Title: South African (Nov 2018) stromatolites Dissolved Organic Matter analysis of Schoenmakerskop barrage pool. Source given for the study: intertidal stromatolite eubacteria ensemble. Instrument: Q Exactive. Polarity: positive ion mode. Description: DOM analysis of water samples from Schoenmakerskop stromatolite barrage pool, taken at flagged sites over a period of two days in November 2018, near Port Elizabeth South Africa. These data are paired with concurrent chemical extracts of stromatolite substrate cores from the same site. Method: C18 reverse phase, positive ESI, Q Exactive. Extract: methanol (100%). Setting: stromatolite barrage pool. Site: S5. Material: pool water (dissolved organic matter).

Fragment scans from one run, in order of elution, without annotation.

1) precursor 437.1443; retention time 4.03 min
123.0807:34 135.0807:30 161.0966:31 189.0908:28 215.1060:29 227.1063:30 239.1079:36 243.1024:39 275.1271:29 281.1169:33 283.1330:28 285.1127:37 299.1281:32 327.1232:36 329.1386:30 331.1192:35 345.1342:39 355.1171:44 355.1559:30 373.1254:47 373.1720:31 391.1373:46 401.1237:44 401.1705:46 419.1256:64 419.1832:51 420.1244:33 437.1395:100

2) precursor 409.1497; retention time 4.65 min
109.0649:31 123.0805:24 135.0807:29 173.0960:27 177.0907:29 185.0961:24 199.1116:23 201.0906:24 239.1080:24 241.1220:33 243.1016:29 255.1391:23 257.1174:33 271.1331:25 281.1176:27 285.1126:28 299.1281:38 317.1391:35 327.1230:40 327.1602:31 345.1339:61 345.1708:23 363.1436:35 373.1245:51 373.1709:31 391.1339:70 391.1883:39 409.1454:100

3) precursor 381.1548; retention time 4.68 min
95.0492:17 109.0647:20 123.0806:17 157.1012:17 159.0806:16 161.0964:16 173.0963:22 187.1117:20 201.1272:16 203.1058:16 213.1276:16 215.1064:21 229.1225:29 243.1381:17 257.1176:27 271.1328:27 275.1282:17 289.1441:17 299.1280:33 303.1235:19 317.1388:42 335.1491:37 345.1335:36 345.1700:18 363.1418:54 363.1830:17 364.1416:20 381.1514:100

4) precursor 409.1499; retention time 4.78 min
109.0649:39 119.0855:31 123.0803:31 173.0961:32 187.1118:32 189.0904:33 215.1070:31 229.1219:30 239.1076:33 241.1217:36 255.1384:31 257.1168:46 259.1323:32 271.1330:37 283.1324:34 285.1126:45 285.1487:30 299.1277:45 303.1224:31 317.1388:38 327.1227:47 327.1595:39 345.1335:67 363.1447:53 373.1252:51 373.1682:47 391.1336:100 391.1862:54

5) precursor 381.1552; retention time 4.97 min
109.0650:33 119.0855:34 123.0804:38 135.0804:39 161.0963:33 163.0754:31 173.0965:37 177.0912:30 187.1117:33 189.0910:40 199.1120:30 201.1272:31 215.1061:37 229.1221:44 243.1377:39 257.1172:43 271.1328:45 275.1284:35 289.1440:35 299.1284:52 303.1239:33 317.1389:82 335.1490:61 345.1331:75 345.1705:42 363.1450:100 363.1821:33 364.1409:47

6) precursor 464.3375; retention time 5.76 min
83.0495:5 107.0856:5 109.0648:5 123.0802:6 133.1014:6 161.0961:5 175.1118:5 177.0906:5 195.0651:7 267.1744:6 285.1856:7 337.1421:5 355.1535:7 365.1754:5 383.1441:7 383.1924:6 401.1546:8 401.2057:5 411.1337:6 411.1862:10 428.1695:5 429.1435:13 429.2035:13 446.1780:8 446.3259:9 447.1561:13 447.2090:5 464.3371:100

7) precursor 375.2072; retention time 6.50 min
93.0701:7 95.0491:7 95.0856:9 105.0698:7 107.0856:8 109.0649:8 119.0855:8 135.0804:7 149.0961:7 159.1169:7 161.0962:7 187.1118:11 213.1275:7 227.1062:7 269.1170:7 269.1533:9 283.1327:7 283.1693:8 297.1488:7 311.1280:9 311.1646:14 315.1577:7 329.1389:10 329.1759:14 339.1602:11 357.1339:15 357.1709:22 375.2115:100

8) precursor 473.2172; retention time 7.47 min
81.0699:21 93.0698:21 95.0854:29 105.0699:22 107.0855:28 109.0648:21 109.1009:23 119.0854:27 121.1011:26 123.0802:21 133.1012:22 135.0803:21 145.1010:23 149.0961:20 159.1166:22 161.0957:27 173.0959:22 175.1116:21 223.1138:21 279.1374:34 339.1589:20 349.1796:20 367.1899:20 395.1837:24 409.2002:22 423.1803:27 455.2015:49 473.2121:100

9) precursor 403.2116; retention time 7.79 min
81.0701:21 93.0700:23 95.0855:31 105.0699:21 107.0855:29 109.0649:24 109.1011:28 119.0855:23 121.1013:26 123.0804:23 133.1011:21 135.0804:20 137.0961:19 145.1011:22 147.1170:20 149.0961:21 151.0751:19 157.1011:21 159.1167:18 161.0961:21 288.1676:30 339.1958:28 357.1689:20 357.2063:25 367.1936:23 385.1622:29 385.2019:49 403.2174:100

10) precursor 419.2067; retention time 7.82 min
81.0701:27 93.0697:24 95.0855:32 105.0697:26 107.0855:41 109.0647:34 109.1012:29 111.0805:24 119.0855:30 121.1012:38 123.0802:34 133.1009:38 135.0802:35 145.1007:35 147.1164:28 149.0965:29 157.1011:26 159.1169:29 173.0962:29 192.1377:29 228.2322:41 337.1792:26 355.1897:41 373.2014:26 383.1841:25 383.2260:24 401.1939:70 419.2024:100

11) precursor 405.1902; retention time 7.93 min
81.0699:27 93.0699:32 95.0855:33 97.0648:26 105.0697:27 107.0856:35 109.0646:30 109.1011:36 119.0854:36 121.1010:32 123.0802:28 133.1012:35 135.0804:30 145.1007:26 147.1166:24 149.0960:34 151.0753:26 157.1011:27 159.1164:31 171.1168:30 173.0959:24 341.1745:31 359.1850:31 369.1684:27 387.1776:48 387.2181:39 388.1777:28 405.1878:100

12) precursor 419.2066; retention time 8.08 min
81.0700:70 83.0493:44 93.0699:62 95.0491:49 95.0855:89 105.0699:59 107.0856:86 109.0648:57 109.1011:64 119.0854:64 121.1010:82 123.0802:82 125.0961:50 133.1011:70 135.0804:80 145.1012:51 149.0959:62 157.1009:52 159.1166:72 171.1164:47 175.1115:55 187.1118:50 355.1900:69 373.2010:60 383.1801:50 383.2260:56 401.1894:100 401.2330:55

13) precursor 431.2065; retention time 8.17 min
81.0701:65 83.0492:47 93.0701:54 95.0493:46 95.0856:75 107.0855:100 109.0649:80 109.1011:64 119.0856:72 121.1011:72 123.0805:53 133.1012:68 135.0807:65 137.0959:50 145.1010:69 147.1168:48 149.0963:57 159.1169:70 161.0961:55 163.1119:58 175.1118:57 177.0913:48 187.1116:48 367.1906:66 385.2002:47 395.2259:61 413.1873:81 413.2335:88

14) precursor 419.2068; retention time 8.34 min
81.0700:35 93.0699:36 95.0493:36 95.0856:57 105.0700:33 107.0856:54 109.0650:50 109.1013:47 119.0857:45 121.1011:59 123.0804:61 125.0960:40 133.1012:56 135.0803:43 145.1015:34 147.1168:37 149.0959:56 151.0759:32 157.1011:33 159.1173:37 161.0962:37 163.1116:33 355.1917:43 373.1999:43 383.1817:38 383.2263:33 401.1899:100 401.2337:57
